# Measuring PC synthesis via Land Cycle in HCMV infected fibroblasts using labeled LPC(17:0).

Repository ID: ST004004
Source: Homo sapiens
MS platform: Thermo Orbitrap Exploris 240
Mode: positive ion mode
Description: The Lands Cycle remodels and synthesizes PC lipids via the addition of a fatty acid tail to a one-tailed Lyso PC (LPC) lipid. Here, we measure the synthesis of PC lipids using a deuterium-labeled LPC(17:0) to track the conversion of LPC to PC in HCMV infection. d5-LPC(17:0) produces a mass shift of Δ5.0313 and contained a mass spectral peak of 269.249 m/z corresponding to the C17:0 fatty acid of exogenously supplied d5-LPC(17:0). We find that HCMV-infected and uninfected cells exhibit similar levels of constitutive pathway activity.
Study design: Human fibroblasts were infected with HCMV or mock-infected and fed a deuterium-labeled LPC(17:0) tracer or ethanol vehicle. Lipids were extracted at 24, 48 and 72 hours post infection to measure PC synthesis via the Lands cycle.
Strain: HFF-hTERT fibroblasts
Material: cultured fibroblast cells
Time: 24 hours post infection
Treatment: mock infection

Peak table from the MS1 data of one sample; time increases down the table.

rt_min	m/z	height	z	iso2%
5.55	664.510	1.2e5	2	-
5.55	454.389	1.0e5	-	-
5.55	476.431	9.9e4	-	-
5.55	693.614	9.5e4	-	-
5.55	309.279	8.5e4	-	-
5.55	228.196	7.7e4	-	-
5.55	733.519	7.5e4	-	-
5.56	397.292	1.6e5	1	-
5.56	505.390	1.1e5	-	-
5.56	530.421	9.8e4	-	-
5.56	483.347	8.3e4	-	-
5.58	676.455	3.0e5	1	-
5.58	693.531	1.5e5	2	-
5.58	706.502	1.3e5	-	-
5.58	441.298	1.1e5	-	-
5.59	589.564	3.6e5	1	-
5.59	385.415	2.3e5	-	-
5.59	552.402	1.8e5	-	-
5.59	342.337	1.7e5	-	-
5.59	539.551	1.6e5	-	-
5.59	725.516	1.3e5	-	-
5.59	948.720	8.1e4	-	-
5.59	453.225	7.7e4	-	-
5.59	563.429	6.9e4	-	-
5.60	594.160	4.5e5	-	-
5.60	599.115	1.5e5	-	-
5.60	642.567	1.0e5	-	-
5.60	762.219	8.3e4	-	-
5.60	556.494	7.5e4	-	-
5.60	708.517	7.2e4	-	-
5.60	816.574	6.8e4	-	-
5.61	355.252	2.1e5	-	-
5.61	295.195	1.7e5	-	-
5.61	431.169	1.6e5	-	-
5.61	313.205	1.3e5	-	-
5.61	717.555	9.9e4	-	-
5.61	327.174	9.1e4	-	-
5.61	301.211	8.0e4	-	-
5.61	226.253	7.2e4	-	-
5.62	368.425	5.9e5	-	-
5.62	692.486	1.9e5	-	-
5.62	311.179	1.2e5	-	-
5.62	709.593	1.2e5	1	-
5.63	664.585	3.8e5	1	-
5.63	721.491	1.7e5	-	-
5.64	365.303	9.6e5	1	-
5.64	451.300	7.2e5	1	-
5.64	773.589	6.9e5	1	-
5.64	406.298	6.3e5	-	-
5.64	343.321	5.9e5	1	-
5.64	726.641	4.4e5	1	-
5.64	446.345	3.3e5	-	-
5.64	653.503	3.1e5	1	-
5.64	429.319	1.9e5	-	-
5.64	642.603	1.8e5	-	-
5.65	767.636	8.4e5	1	-
5.65	714.624	8.0e5	1	-
5.65	397.272	6.8e5	1	-
5.65	764.606	6.8e5	-	-
5.65	1113.887	6.3e5	1	-
5.65	707.598	6.2e5	1	-
5.65	1467.242	5.3e5	1	-
5.65	763.565	5.3e5	1	-
5.65	725.610	4.6e5	1	-
5.65	299.294	4.5e5	-	-
5.65	424.308	4.5e5	-	-
5.65	1473.200	4.5e5	-	-
5.65	1107.934	4.4e5	-	-
5.65	791.599	3.8e5	-	-
5.65	750.527	3.8e5	-	-
5.65	421.309	3.7e5	-	-
5.65	783.613	3.6e5	1	-
5.65	718.502	3.3e5	1	-
5.65	734.532	3.3e5	1	-
5.65	783.686	3.2e5	-	-
5.65	792.602	3.1e5	-	-
5.65	1080.918	3.1e5	-	-
5.65	1112.889	3.1e5	-	-
5.65	790.602	2.7e5	-	-
5.65	465.250	2.7e5	-	-
5.65	528.479	2.6e5	-	-
5.65	327.326	2.5e5	-	-
5.65	824.715	2.4e5	-	-
5.65	786.644	2.4e5	-	-
5.65	369.428	2.2e5	-	-
5.65	445.349	2.1e5	-	-
5.65	526.316	1.9e5	-	-
5.65	813.581	1.9e5	-	-
5.65	468.315	1.8e5	-	-
5.65	852.728	1.8e5	1	-
5.65	797.565	1.7e5	-	-
5.65	785.647	1.6e5	-	-
5.65	296.295	1.6e5	-	-
5.65	810.735	1.4e5	-	-
5.65	732.517	1.4e5	-	-
5.65	502.410	1.3e5	-	-
5.65	439.319	1.3e5	-	-
5.65	423.268	1.2e5	-	-
5.66	769.574	8.3e5	1	-
5.66	801.576	7.3e5	1	-
5.66	249.258	6.9e5	-	-
5.66	688.499	5.8e5	1	-
5.66	443.268	5.7e5	1	-
5.66	384.316	4.8e5	-	-
5.66	811.717	4.4e5	-	-
5.66	415.358	4.4e5	-	-
5.66	441.338	4.2e5	-	-
5.66	399.327	4.1e5	1	-
5.66	469.311	3.7e5	-	-
5.66	693.455	3.6e5	-	-
5.66	807.592	3.5e5	-	-
5.66	418.389	3.4e5	-	-
5.66	345.336	2.8e5	-	-
5.66	420.349	2.8e5	-	-
5.66	466.258	2.7e5	-	-
5.66	768.577	2.5e5	-	-
5.66	531.444	2.1e5	-	-
5.66	719.579	2.1e5	-	-
5.66	713.627	2.0e5	-	-
5.66	546.435	1.8e5	-	-
5.66	483.271	1.7e5	-	-
5.66	466.275	1.7e5	-	-
5.66	834.240	1.5e5	-	-
5.66	384.327	1.5e5	-	-
5.66	439.256	1.2e5	-	-
5.66	464.264	1.1e5	-	-
5.66	702.470	1.0e5	-	-
5.67	449.285	4.9e5	-	-
5.67	809.609	3.2e5	1	-
5.67	728.640	2.0e5	-	-
5.67	669.486	1.8e5	-	-
5.67	422.217	1.3e5	-	-
5.67	770.535	1.2e5	-	-
5.67	517.290	1.1e5	-	-
5.67	363.253	1.1e5	-	-
5.67	688.201	1.0e5	-	-
5.68	798.698	3.7e5	-	-
5.68	446.420	3.0e5	-	-
5.68	443.389	3.0e5	-	-
5.68	423.214	2.5e5	-	-
5.68	500.448	2.3e5	-	-
5.68	751.531	1.8e5	-	-
5.68	489.225	1.8e5	-	-
5.68	1085.874	1.7e5	-	-
5.68	447.348	1.5e5	-	-
5.68	744.517	1.5e5	-	-
5.68	467.351	1.4e5	-	-
5.68	517.273	1.3e5	-	-
5.68	613.181	1.1e5	-	-
5.69	486.432	7.9e5	1	-
5.69	450.304	4.6e5	-	-
5.69	724.513	3.5e5	-	-
5.69	578.418	2.4e5	-	-
5.69	485.436	2.0e5	-	-
5.69	511.255	2.0e5	-	-
5.69	441.372	1.7e5	-	-
5.69	472.417	1.7e5	-	-
5.69	702.213	1.7e5	1	-
5.69	699.255	1.4e5	-	-
5.69	282.279	1.2e5	-	-
5.69	442.377	1.1e5	-	-
5.69	816.641	8.2e4	-	-
5.70	429.276	8.3e5	1	-
5.70	771.574	7.2e5	1	-
5.70	428.280	2.5e5	-	-
5.70	449.341	2.4e5	-	-
5.71	359.205	1.5e5	-	-
5.72	825.678	7.3e5	1	-
5.72	298.310	2.9e5	1	-
5.72	704.486	1.4e5	-	-
5.72	722.533	1.1e5	-	-
5.72	277.180	7.4e4	-	-
5.72	402.118	7.1e4	-	-
5.74	306.277	1.4e5	1	-
5.74	749.581	7.7e4	-	-
5.75	402.322	3.9e5	1	-
5.75	327.227	1.4e5	-	-
5.75	389.198	1.2e5	-	-
5.75	342.337	1.2e5	-	-
5.75	321.210	1.2e5	-	-
5.75	728.588	7.9e4	-	-
5.75	711.611	6.9e4	-	-
5.76	457.185	9.2e4	-	-
5.76	764.544	7.6e4	1	-
5.78	883.719	6.5e5	1	18
5.78	331.321	6.1e5	1	-
5.78	441.355	2.1e5	1	-
5.78	622.444	1.1e5	-	-
5.78	781.633	9.2e4	1	-
5.78	411.308	8.5e4	-	-
5.78	439.357	8.5e4	-	-
5.78	703.539	7.6e4	1	-
5.78	719.630	7.2e4	-	-
5.78	753.637	6.8e4	-	-
5.78	743.582	6.7e4	-	-
5.79	502.462	3.7e5	1	-
5.79	823.658	2.3e5	1	-
5.79	616.463	1.8e5	1	-
5.79	494.361	1.2e5	1	-
5.79	490.447	8.6e4	-	-
5.80	813.601	1.3e5	1	-
5.80	684.562	7.3e4	1	-
5.81	748.549	7.4e5	-	-
5.81	677.460	1.8e5	-	-
5.81	336.326	1.7e5	1	-
5.81	394.346	1.1e5	1	-
5.81	568.363	7.3e4	-	-
5.81	791.563	7.3e4	-	-
5.81	672.504	6.8e4	-	-
5.82	480.441	1.6e5	1	-
5.82	288.922	1.0e5	-	-
5.83	674.505	1.8e5	1	-
5.83	471.384	1.4e5	2	-
5.84	941.761	3.0e5	1	17
5.84	325.310	1.4e5	1	-
5.84	596.525	7.6e4	-	-
5.84	578.515	7.5e4	1	-
5.85	240.269	2.1e5	1	-
5.85	790.559	1.1e5	-	-
5.85	355.321	1.0e5	-	-
5.85	383.316	9.3e4	-	-
5.85	648.460	9.1e4	1	-
5.85	640.536	7.4e4	-	-
5.85	493.473	6.3e4	-	-
5.86	584.525	1.7e5	1	-
5.86	417.274	1.3e5	-	-
5.86	395.313	1.2e5	-	-
5.86	397.379	1.1e5	-	-
5.86	354.300	9.2e4	-	-
5.86	767.596	6.9e4	-	-
5.86	1139.706	6.6e4	-	-
5.87	441.334	7.2e4	-	-
5.87	820.604	6.2e4	-	-
5.88	736.549	1.9e5	1	-
5.88	999.803	1.4e5	1	-
5.88	500.405	1.1e5	-	-
5.88	630.449	8.3e4	1	-
5.88	584.942	8.1e4	2	-
5.88	703.476	7.4e4	-	-
5.90	722.533	2.0e5	1	-
5.90	500.907	1.2e5	-	-
5.91	435.322	6.1e5	1	-
5.91	261.148	3.8e5	1	-
5.91	429.240	3.6e5	1	-
5.91	490.389	2.6e5	1	-
5.91	1191.697	2.2e5	1	-
5.91	436.342	1.5e5	1	-
5.91	468.441	1.5e5	-	-
5.91	266.284	1.3e5	-	-
5.91	422.327	1.2e5	-	-
5.91	562.929	9.4e4	-	-
5.91	529.426	9.4e4	2	-
5.91	682.598	8.1e4	-	-
5.91	326.342	7.9e4	-	-
5.91	474.379	7.0e4	-	-
5.91	475.237	6.7e4	-	-
5.92	1169.715	3.5e5	1	28
5.92	746.533	2.7e5	1	-
5.92	366.826	1.0e5	-	-
5.92	481.253	8.2e4	-	-
5.92	778.559	7.4e4	-	-
5.92	538.387	7.0e4	-	-
5.92	805.579	6.4e4	-	-
5.92	543.224	6.3e4	-	-
5.94	778.619	1.2e5	-	-
5.94	784.548	8.7e4	-	-
5.94	340.321	6.6e4	-	-
5.94	759.537	6.5e4	-	-
5.94	443.290	6.5e4	-	-
5.95	783.574	3.1e5	1	-
5.95	788.580	2.5e5	-	-
5.95	388.342	2.5e5	1	-
5.95	720.517	2.0e5	1	-
5.95	750.601	8.7e4	-	-
5.95	1057.844	8.1e4	-	-
5.95	537.166	7.6e4	-	-
5.95	737.625	7.4e4	-	-
5.95	732.644	6.7e4	-	-
5.96	259.190	7.2e5	1	-
5.96	393.298	5.9e5	1	-
5.96	401.341	5.2e5	1	-
5.96	458.420	4.6e5	1	-
5.96	430.389	3.2e5	1	-
5.96	1378.782	2.6e5	1	45
5.96	1356.800	2.3e5	1	-
5.96	383.331	2.2e5	1	-
5.96	700.886	1.7e5	1	-
5.96	1373.826	1.3e5	1	-
5.96	796.547	1.3e5	-	-
5.96	782.615	1.3e5	-	-
5.96	414.431	1.1e5	-	-
5.96	711.876	8.9e4	-	-
5.96	731.641	8.7e4	-	-
5.96	742.501	8.7e4	-	-
5.96	815.604	8.7e4	-	-
5.96	476.394	7.9e4	-	-
5.96	701.387	7.1e4	2	-
5.97	367.318	7.2e5	1	-
5.97	423.323	1.4e5	-	-
5.97	777.233	1.4e5	1	-
5.97	502.461	1.3e5	1	38
5.97	444.404	1.3e5	-	-
5.97	241.180	1.2e5	-	-
5.97	814.603	1.0e5	-	-
5.97	419.262	9.7e4	-	-
5.97	580.434	9.5e4	-	-
5.97	532.402	9.1e4	-	-
5.97	1063.798	8.7e4	-	-
5.97	842.590	7.2e4	-	-
5.97	418.368	6.6e4	-	-
5.98	345.336	3.8e5	1	-
5.98	776.232	1.5e5	-	-
5.98	259.169	1.5e5	-	-
5.98	992.740	1.1e5	-	-
5.98	717.472	1.1e5	-	-
5.98	757.595	9.4e4	-	-
5.98	399.326	7.0e4	-	-
5.99	691.475	4.3e5	1	-
5.99	571.397	3.4e5	1	14
5.99	795.667	2.6e5	1	-
5.99	411.238	1.7e5	-	-
5.99	770.614	1.6e5	-	-
5.99	566.442	1.5e5	-	-
5.99	369.352	1.3e5	-	-
5.99	716.530	1.1e5	-	-
5.99	339.180	6.6e4	-	-
5.99	395.243	6.4e4	-	-
6.00	781.611	2.5e5	-	-
6.00	350.342	1.9e5	-	-
6.00	647.512	1.4e5	1	-
6.00	466.534	1.1e5	1	-
6.00	1201.698	1.1e5	1	-
6.00	417.274	1.0e5	-	-
6.00	564.402	7.7e4	-	-
6.00	642.210	7.4e4	-	-
6.01	1197.683	3.4e5	1	33
6.01	599.346	1.8e5	2	-
6.01	366.324	1.7e5	-	-
6.01	1191.665	1.5e5	1	-
6.01	610.336	1.3e5	-	-
6.01	1219.710	1.0e5	-	-
6.02	752.515	1.1e5	1	-
6.02	510.389	1.0e5	2	-
6.02	662.476	8.3e4	1	-
6.03	606.449	4.3e5	1	-
6.03	751.568	1.2e5	1	-
6.03	816.574	1.1e5	-	-
6.03	1019.772	1.1e5	1	-
6.03	793.578	9.3e4	-	-
6.04	717.491	2.2e5	-	-
6.04	884.544	1.3e5	-	-
6.04	254.284	1.1e5	-	-
6.04	1018.629	7.2e4	1	-
6.05	853.709	3.2e5	1	17
6.05	404.374	1.4e5	-	-
6.05	996.646	1.3e5	1	-
6.05	773.552	1.3e5	-	-
6.05	429.089	9.7e4	-	-
6.05	430.369	7.8e4	-	-
6.05	743.485	7.2e4	-	-
6.05	488.467	6.9e4	-	-
6.06	369.336	5.4e5	1	-
6.06	387.347	5.2e5	1	-
6.06	792.575	2.0e5	-	-
6.06	967.633	1.9e5	-	-
6.06	962.677	1.3e5	1	-
6.06	407.313	7.6e4	-	-
6.07	650.476	3.7e5	1	-
6.07	975.746	2.0e5	1	-
6.07	429.373	1.8e5	-	-
6.07	383.283	1.7e5	-	-
6.07	391.213	1.6e5	-	-
6.07	708.489	1.3e5	-	-
6.07	629.479	6.8e4	-	-
6.08	675.676	6.4e5	1	11
6.08	303.305	2.8e5	1	-
6.08	323.226	1.9e5	-	-
6.08	397.415	1.6e5	1	-
6.08	459.201	1.5e5	-	-
6.08	889.499	1.1e5	1	-
6.08	607.497	1.1e5	-	-
6.08	341.236	7.8e4	-	-
6.08	769.611	7.0e4	-	-
6.08	488.376	6.3e4	2	-
6.09	321.315	6.4e5	1	-
6.09	489.313	2.9e5	1	-
6.09	772.549	2.6e5	-	-
6.09	329.243	2.1e5	-	-
6.09	764.576	1.7e5	1	27
6.09	786.564	1.3e5	-	-
6.09	770.532	1.2e5	1	-
6.09	1178.721	1.2e5	-	-
6.09	968.637	1.0e5	-	-
6.09	885.547	1.0e5	1	-
6.09	278.245	8.5e4	-	-
6.09	697.467	7.8e4	-	-
6.09	496.436	7.4e4	-	-
6.10	911.750	3.6e5	1	18
6.10	749.552	3.4e5	-	-
6.10	673.528	3.2e5	1	-
